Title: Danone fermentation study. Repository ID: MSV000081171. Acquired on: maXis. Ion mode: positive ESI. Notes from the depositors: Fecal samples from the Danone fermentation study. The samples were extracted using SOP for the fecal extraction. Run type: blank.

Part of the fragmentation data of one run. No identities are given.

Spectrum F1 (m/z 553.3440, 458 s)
mz,intensity
553.3437,100
550.6266,16
551.6389,7
226.9485,7
244.8714,7
128.9524,6
216.9212,5
530.8306,4
87.0404,4
262.9146,3
550.8619,3
213.1054,3
337.1065,3
527.9921,3
107.9656,3
254.8944,3
329.2102,3
303.1686,3

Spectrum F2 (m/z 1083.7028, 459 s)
mz,intensity
1083.7042,100
1037.6798,6
87.0373,6
90.9740,6
362.9275,6
1038.7043,5
702.8749,4
204.9801,4
372.9687,4
140.0670,4
339.0527,3
322.1465,3
1062.0298,3
88.0458,3
511.3379,3
417.2341,3
951.5756,3
319.2049,3

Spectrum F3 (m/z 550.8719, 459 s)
mz,intensity
210.1267,100
262.1694,72
298.9211,64
287.1679,62
200.1061,60
306.9005,57
225.1140,55
157.1284,53
282.0022,53
121.0273,51
87.0442,49
431.0091,49
270.2827,47
140.9607,45
298.3542,45
369.1607,43
197.1132,40
344.9700,40

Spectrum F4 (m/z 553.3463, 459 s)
mz,intensity
553.3480,100
550.6353,16
87.0436,9
551.6305,8
550.5907,7
216.9300,5
175.1409,4
551.4078,4
550.8679,4
531.8794,4
299.1479,3
226.9454,3
530.2985,3
551.2687,3
171.0980,3
550.0186,3
228.9684,3
338.1076,3

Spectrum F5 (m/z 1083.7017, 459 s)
mz,intensity
1083.6980,100
337.1219,10
226.9458,8
457.2762,6
943.8225,6
222.9457,5
951.8421,5
150.9289,4
515.1513,4
751.5126,4
1039.7052,4
1080.7507,4
389.8104,4
1038.6932,4
597.9588,4
879.4312,4
90.9766,3
360.8405,3

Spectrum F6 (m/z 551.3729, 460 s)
mz,intensity
87.0430,100
417.7985,97
298.3428,95
168.0704,90
530.8368,90
457.0578,74
200.2561,72
537.9966,72
150.1305,69
306.1650,69
354.8180,64
463.2147,64
213.1135,62
382.2874,59
530.3366,59
283.0455,56
418.2563,56
533.3297,56

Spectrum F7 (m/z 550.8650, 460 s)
mz,intensity
90.9757,100
87.0427,96
549.3456,89
133.0703,87
177.1198,83
298.3553,83
530.3509,81
199.1313,68
334.9830,66
548.2444,64
128.9516,60
135.0990,60
486.6722,60
193.1354,57
200.1193,57
344.8745,55
186.9117,53
296.8653,49

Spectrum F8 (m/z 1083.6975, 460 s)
mz,intensity
1083.6987,100
226.9494,23
1037.6875,14
200.9455,8
1079.7455,8
579.8239,7
443.0127,7
353.0594,7
1081.2775,6
1038.6665,6
87.0452,6
937.4877,6
325.9803,6
1012.8586,6
244.8436,5
173.0025,5
412.7904,5
466.7513,5

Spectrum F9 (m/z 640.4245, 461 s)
mz,intensity
175.1287,100
337.0974,69
371.3623,65
504.9507,63
337.1399,62
549.7159,58
635.0357,58
505.3305,54
117.0654,52
472.8902,52
498.9188,52
322.8742,50
349.9614,50
471.1851,50
557.1833,50
200.9532,48
243.9360,48
458.8700,48

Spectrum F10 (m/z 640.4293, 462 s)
mz,intensity
640.4295,100
226.9439,23
158.9669,17
337.1109,17
296.8766,16
524.9260,14
526.8620,14
637.9695,13
186.9147,12
303.1600,10
155.0184,10
505.8773,10
311.8337,9
600.0084,9
322.8790,9
365.1315,9
458.8628,9
214.1298,8

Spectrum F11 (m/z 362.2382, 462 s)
mz,intensity
362.2382,100
360.3770,34
158.9625,30
90.9798,23
208.1313,20
226.9461,17
218.9134,15
279.1560,15
322.9776,15
80.9513,13
124.9240,12
307.2171,12
164.0728,10
105.0329,10
320.9550,10
229.7518,9

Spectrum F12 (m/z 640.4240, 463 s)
mz,intensity
640.4248,100
526.8637,22
538.9508,15
263.1826,14
637.9554,14
158.9617,12
337.0975,12
470.9151,12
616.7618,12
591.2488,11
226.9559,11
390.2505,11
390.8669,11
476.2661,11
254.8987,10
430.9091,10
253.8718,10
206.1463,9

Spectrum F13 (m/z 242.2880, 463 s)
mz,intensity
242.2857,100
153.1652,8
225.1470,7
97.1005,6

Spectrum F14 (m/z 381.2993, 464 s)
mz,intensity
381.2980,100
184.8862,10
338.3516,9
337.1042,9
311.0056,7
123.0403,7
243.1055,7
314.9817,6
360.0018,6
164.9340,5
201.9270,5
226.9441,5
243.9360,4
278.1505,4

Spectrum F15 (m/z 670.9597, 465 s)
mz,intensity
670.9572,100
226.9537,24
175.1328,15
216.9278,14
171.0144,12
186.1158,12
302.2077,12
353.0876,11
214.8914,11
545.3575,11
354.9082,10
157.0946,10
667.9711,10
652.8519,9
214.9297,8
294.8936,8
374.8647,8
667.3979,8

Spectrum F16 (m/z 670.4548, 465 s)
mz,intensity
670.4566,100
668.4846,9
667.9791,7
226.9491,6
389.2727,4
365.1375,3
338.1032,3
186.1299,3
199.0214,3
580.9565,3
159.0063,3
224.8801,3
446.7180,3
87.0681,3
176.1375,3
177.9437,3
584.6818,3
264.9355,2

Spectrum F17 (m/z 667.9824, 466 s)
mz,intensity
175.1373,100
117.0887,98
306.8789,90
489.0546,83
337.1062,78
99.0815,76
218.9162,73
531.6149,68
186.1190,66
382.2946,63
649.3924,63
128.9549,61
620.3978,61
660.4700,61
215.1473,59
189.1666,54
429.8743,54
80.9483,51

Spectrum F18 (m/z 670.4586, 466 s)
mz,intensity
670.4565,100
667.9795,5
186.1233,2
200.9531,2
233.1828,2
500.8845,2
117.0885,2
594.2972,2
650.3163,2
411.9643,2
337.9341,2
448.3203,2
616.6968,1
332.8149,1
228.9038,1
447.2568,1
306.8832,1
464.9145,1

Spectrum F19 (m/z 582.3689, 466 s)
mz,intensity
582.3672,100
87.0457,18
226.9481,14
559.3700,7
563.5532,7
386.2365,6
462.9362,6
107.9630,6
368.3870,5
81.0333,5
184.8827,5
369.2299,5
578.6609,5
290.8611,5
334.8306,5
292.8733,4
430.9137,4
158.9644,4

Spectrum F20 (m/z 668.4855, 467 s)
mz,intensity
216.9248,100
90.9773,73
599.9414,65
580.2368,62
660.4528,62
242.8481,58
184.9783,52
598.8369,52
659.4658,52
311.2881,50
503.2884,50
652.7351,50
665.2852,50
226.9481,46
313.1841,46
664.8483,46
592.0414,44
430.9061,42

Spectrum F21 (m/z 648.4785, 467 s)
mz,intensity
337.1033,100
338.1071,10
646.2456,9
175.1336,9
648.4720,9
117.0873,8
90.9747,7
483.8318,7
135.1079,7
204.1432,6
147.9867,5
226.9495,5
387.0360,5
471.8840,5
101.0946,5
158.9689,5
184.0681,5
254.8854,5

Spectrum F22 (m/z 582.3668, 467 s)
mz,intensity
582.3680,100
87.0444,11
117.0921,5
446.8830,5
580.3929,5
184.8900,5
258.1661,5
203.1275,5
579.8870,5
226.9540,4
200.1315,4
517.2560,4
579.3478,3
444.8057,3
573.3553,3
229.1385,3
243.1572,3
198.1293,3

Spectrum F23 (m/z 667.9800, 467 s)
mz,intensity
667.9763,100
117.0893,65
128.9507,44
651.4542,41
659.4775,40
81.0323,38
158.9644,37
337.0976,37
226.9546,36
659.9732,34
270.7072,33
311.2114,33
648.3701,33
622.3884,31
244.1460,30
313.2056,29
662.5460,29
186.1191,28

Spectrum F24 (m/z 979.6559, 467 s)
mz,intensity
979.6506,100
226.9494,30
200.9594,14
882.6116,12
301.1758,9
503.8932,9
191.0401,9
216.9293,8
656.7187,8
933.6248,8
361.1984,7
485.2303,7
286.9028,7
322.8786,7
593.2408,7
400.8765,6
619.1362,6
727.0613,6

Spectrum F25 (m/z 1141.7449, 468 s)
mz,intensity
1141.7500,100
1063.2744,10
270.9782,10
1104.9409,9
1095.7323,9
453.4895,9
599.9727,9
1038.6852,9
520.9995,8
158.9473,8
357.2012,8
538.2746,8
399.2332,7
608.8772,7
1002.7198,7
365.2076,7
989.7216,7
404.9119,7

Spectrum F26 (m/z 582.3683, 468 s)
mz,intensity
582.3691,100
87.0437,14
579.8879,7
580.3906,5
226.9478,4
579.4861,3
258.1644,3
178.9411,3
254.8940,3
252.8779,2
157.0978,2
447.3673,2
559.3873,2
538.5490,2
553.3361,2
569.6836,2
245.0664,2
560.3532,2

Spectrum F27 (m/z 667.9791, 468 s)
mz,intensity
90.9747,100
659.9597,92
233.1842,85
184.8968,57
429.2867,57
204.9200,56
227.1167,54
353.0855,52
420.4149,52
244.1554,51
620.8240,51
216.9165,49
344.7881,49
659.4517,49
215.1444,48
260.1040,46
171.0182,43
224.8883,43

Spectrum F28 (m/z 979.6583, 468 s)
mz,intensity
979.6481,100
226.9497,21
158.9656,14
296.8943,9
216.9230,9
302.2228,9
99.0816,8
976.7145,8
840.8505,7
844.8134,7
186.9109,7
851.1547,7
915.8470,7
133.0843,6
347.7866,6
90.9768,6
508.6779,6
636.9201,6

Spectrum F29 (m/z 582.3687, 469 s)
mz,intensity
582.3693,100
580.3887,6
579.8932,6
90.9751,5
87.0445,4
229.1436,4
559.3574,3
203.1258,3
261.1713,2
288.1875,2
560.3586,2
226.9535,2
560.3857,2
337.1077,2
345.9437,2
559.4128,2
571.8809,2
235.1602,1

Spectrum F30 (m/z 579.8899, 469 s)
mz,intensity
87.0446,100
90.9760,41
168.0704,39
559.8500,39
184.8865,36
574.2963,33
145.0888,31
573.3275,29
216.9224,28
258.1685,28
533.3160,28
233.1719,26
444.8161,26
264.1949,24
311.9254,24
129.9820,22
254.8958,22
87.0048,21

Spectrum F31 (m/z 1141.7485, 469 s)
mz,intensity
1141.7426,100
226.9537,16
140.0655,8
856.1614,6
1095.7476,6
660.8752,5
140.9119,5
257.8039,5
294.9415,5
430.9194,5
614.7224,5
1138.7654,5
214.0070,5
1095.1771,5
252.8818,4
336.9105,4
200.9549,4
257.1440,4

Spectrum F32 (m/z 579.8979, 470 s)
mz,intensity
87.0461,100
229.1424,81
258.1603,57
577.3793,44
477.1541,43
218.9187,39
417.0419,31
470.3278,31
553.9738,31
233.1718,30
576.4083,29
226.9511,28
404.8770,27
574.3593,26
117.0948,25
291.2257,25
164.1103,23
200.1243,23

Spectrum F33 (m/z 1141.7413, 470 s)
mz,intensity
1141.7445,100
1137.7878,8
901.7397,8
242.9245,7
962.7505,7
90.9767,7
243.9516,7
337.1120,7
836.7758,7
216.9220,6
184.8989,6
617.2934,6
636.7934,6
252.8795,6
253.0704,6
1095.7494,6
1116.1367,6
276.9543,6

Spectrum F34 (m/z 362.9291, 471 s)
mz,intensity
226.9510,100
90.9768,35
149.0251,35
158.9637,35
99.1131,29
244.1227,14
361.1407,12
243.0520,12
296.8625,11
123.1181,10
87.0433,9
260.8585,9
319.9783,8
354.1048,8
100.1186,8
225.1492,8
254.9040,8
318.9210,8

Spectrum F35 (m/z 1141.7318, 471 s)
mz,intensity
226.9526,100
1137.8489,40
1096.7322,38
242.8663,32
209.1273,29
479.8602,28
313.1796,27
1029.6072,27
186.9123,26
600.8405,26
430.9203,25
905.3531,25
1137.8010,25
200.9546,24
1122.0990,24
230.9287,23
490.8638,23
607.1873,23

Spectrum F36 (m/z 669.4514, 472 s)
mz,intensity
669.4510,100
226.9508,36
273.1843,18
158.9653,16
542.8361,14
175.1316,13
517.6857,13
186.1146,12
215.1429,12
244.1561,12
87.0430,11
115.0717,11
463.8854,11
666.2004,11
273.1053,10
294.1510,10
337.1092,10
302.2036,10

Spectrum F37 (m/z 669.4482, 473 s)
mz,intensity
669.4507,100
226.9505,34
665.9648,22
337.0980,22
117.0930,17
227.9531,17
175.1485,17
184.8820,16
473.8105,16
158.9598,14
394.8951,14
313.2975,13
326.8520,11
385.2398,11
659.9706,11
487.3232,11
90.9761,10
311.3036,10

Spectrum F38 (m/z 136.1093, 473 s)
mz,intensity
136.1119,100
121.0904,11
122.0833,3
91.0532,3
134.0883,2

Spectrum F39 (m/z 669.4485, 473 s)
mz,intensity
669.4455,100
226.9502,28
337.0995,13
158.9598,11
200.9585,11
621.4308,9
498.9164,8
258.9207,8
229.0366,8
666.7845,7
310.8431,7
131.0347,7
532.8511,7
642.0337,7
174.9491,7
354.7894,6
430.9204,6
437.1857,6

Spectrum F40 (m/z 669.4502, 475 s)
mz,intensity
669.4475,100
226.9531,21
667.4694,15
117.0893,14
632.8207,14
200.9519,13
185.1158,13
175.1368,12
310.8513,12
140.0684,11
479.3265,10
660.4692,10
128.9507,10
311.2950,10
184.8847,9
655.4845,9
174.9563,9
216.9130,9

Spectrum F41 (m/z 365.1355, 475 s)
mz,intensity
365.1350,100
226.9537,14
90.9765,9
158.9626,7
158.9887,4
227.9641,4
188.9301,4
217.1207,3
229.1055,3
346.9931,3
263.2313,3
161.9991,3
182.8992,3
363.1437,3
226.9260,2
243.0856,2
150.0238,2
184.8899,2

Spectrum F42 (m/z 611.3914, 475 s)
mz,intensity
611.3891,100
609.4103,25
446.9748,20
297.1701,18
442.3339,16
320.8630,15
340.3020,14
473.8119,14
270.9803,13
283.2622,13
371.2379,13
469.3141,13
185.1123,13
200.9558,13
217.0987,13
254.8980,13
608.8237,13
609.3426,13

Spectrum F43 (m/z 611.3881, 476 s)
mz,intensity
611.3898,100
608.9135,12
87.0449,11
404.9087,8
200.1295,7
589.9157,7
200.9452,6
226.9467,6
229.1405,6
590.1605,6
352.7959,6
588.3770,6
158.9657,5
608.3935,5
258.1644,5
302.1432,5
515.2778,5
472.8813,5

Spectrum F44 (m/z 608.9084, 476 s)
mz,intensity
99.0808,100
87.0442,92
605.4009,80
602.6680,78
606.4080,59
289.9031,58
185.8909,56
588.3764,53
200.9487,49
337.1067,49
565.1405,49
90.9751,46
265.9609,46
365.1351,46
190.9229,44
134.9945,41
255.2313,41
472.8958,41

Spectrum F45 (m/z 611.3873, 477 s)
mz,intensity
611.3875,100
87.0422,5
588.8852,4
609.3362,4
200.9538,3
336.9273,3
412.2631,3
337.1110,3
589.4122,3
226.9471,2
588.3686,2
250.8796,2
553.3434,2
158.9613,2
184.8890,2
252.8817,2
258.1397,2
357.1836,2

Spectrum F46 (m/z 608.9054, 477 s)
mz,intensity
337.1170,100
258.1660,78
588.3782,78
608.9000,68
559.8660,62
588.8979,60
605.4232,60
472.8929,55
200.9479,54
200.1203,51
316.7129,46
336.9276,46
592.3627,46
246.8631,43
404.9208,43
345.2295,40
453.2598,40
277.0082,38

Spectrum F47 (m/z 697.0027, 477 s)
mz,intensity
226.9512,100
337.1012,92
697.0050,55
117.0933,52
503.3280,48
322.8836,46
186.1236,43
515.5363,43
140.0693,40
337.0609,37
561.0355,37
158.9651,35
217.1589,35
291.2048,34
294.9321,34
338.0966,33
353.7966,33
362.9233,33

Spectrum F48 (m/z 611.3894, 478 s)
mz,intensity
611.3861,100
87.0442,8
608.9126,6
200.9556,5
588.8701,3
472.8965,3
341.2016,2
417.2463,2
609.3259,2
434.0930,2
485.2330,2
574.3862,2
603.1542,2
608.7973,2
609.8770,2
206.1346,2
429.2890,2
258.9459,2

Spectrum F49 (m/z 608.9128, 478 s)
mz,intensity
87.0448,100
608.9055,60
229.1436,56
336.9326,45
588.8784,40
588.3954,38
338.1254,37
203.1269,33
404.9117,32
184.8946,31
316.2188,31
357.1964,30
517.4804,28
542.3184,28
200.1202,26
209.0368,26
286.8409,26
477.8111,26

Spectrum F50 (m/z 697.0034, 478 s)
mz,intensity
696.9977,100
175.1299,75
337.1058,70
311.2928,66
117.0900,65
313.2064,40
273.1896,37
218.9225,36
647.4315,32
215.1456,29
360.2446,29
430.7521,29
487.3168,29
365.1515,27
543.3872,27
271.1327,24
663.6599,24
338.1151,24

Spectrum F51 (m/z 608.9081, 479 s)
mz,intensity
87.0437,100
588.8973,36
404.9074,25
588.3820,23
200.9514,22
203.1334,20
261.1687,19
327.7495,19
287.1684,19
361.7844,19
99.0408,18
561.3611,18
604.2419,16
297.0995,16
359.1552,16
567.3646,16
145.0846,15
342.8027,15

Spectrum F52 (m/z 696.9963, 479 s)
mz,intensity
696.9980,100
117.0885,75
337.1030,52
175.1356,50
184.8894,33
226.9531,30
422.8555,28
688.4726,28
693.4905,28
338.1151,24
487.1627,24
302.2028,23
337.0046,23
90.9752,23
216.9243,22
356.8900,22
693.6388,22
288.9387,21

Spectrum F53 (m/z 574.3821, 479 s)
mz,intensity
574.3882,100
215.1648,9
186.9104,8
549.3039,6
175.1033,6
206.1391,6
183.9552,5
264.1869,5
226.9507,5
254.8918,5
264.9403,5
294.2034,5
384.9326,4
232.8983,4
362.9280,4
571.2032,4
150.1314,4
204.9244,4

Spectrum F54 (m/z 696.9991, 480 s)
mz,intensity
337.1014,100
117.0916,93
696.9914,82
175.1331,58
490.8624,50
522.8989,43
630.3230,42
218.9217,38
233.1800,38
158.9661,35
535.0944,33
350.2708,31
694.5092,30
99.0806,29
139.0696,29
365.1396,29
673.0978,29
200.9601,28

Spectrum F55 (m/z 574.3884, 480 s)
mz,intensity
574.3836,100
177.1145,13
117.0938,11
206.1465,10
322.8817,10
87.0437,9
215.0403,8
216.9293,8
186.9147,7
175.9518,6
215.1638,6
200.9473,6
485.3951,6
531.9530,5
326.8163,5
446.8068,5
229.0117,5
400.1952,4

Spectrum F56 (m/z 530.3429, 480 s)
mz,intensity
530.3387,100
134.9987,9
177.1185,9
206.1411,9
319.2101,9
251.1951,9
81.0327,9
99.0761,9
359.3018,8
258.9563,7
164.9277,7
88.0462,7
174.0171,7
326.8926,6
238.1165,6
90.9772,6
331.8472,6
503.2113,6

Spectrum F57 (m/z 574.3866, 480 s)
mz,intensity
574.3876,100
186.9114,12
226.9529,11
254.8921,9
365.1323,8
264.9290,8
202.0098,7
337.0964,7
571.4073,7
332.9589,7
287.8166,6
563.8994,6
572.4371,6
245.1408,5
553.4203,5
204.9282,5
278.1984,5
311.8317,5

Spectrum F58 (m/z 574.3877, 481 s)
mz,intensity
574.3880,100
128.9515,18
337.1043,16
90.9757,14
176.0373,11
226.9505,10
505.3329,9
142.9494,9
186.9131,9
572.4714,9
80.9496,8
203.1301,8
505.9762,8
99.0807,8
365.1422,7
442.7952,7
256.9669,7
572.1591,7

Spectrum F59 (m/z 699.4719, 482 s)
mz,intensity
699.4816,100
226.9510,7
244.1646,5
362.9237,4
158.9613,4
337.1073,3
215.1432,3
505.3419,3
226.8751,2
175.1355,2
609.3297,2
547.0423,2
310.9322,2
430.9130,2
304.8799,2
463.7020,2
697.0009,2
381.1257,2

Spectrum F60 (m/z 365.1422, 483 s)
mz,intensity
365.1372,100
226.9526,13
90.9756,11
158.9648,8
149.0187,3
217.0950,2
82.9453,2
252.8736,2
363.2469,2
227.9567,2
228.9608,2
80.9496,2
184.8839,2
347.1583,2
349.3131,2
222.8490,1
308.1922,1
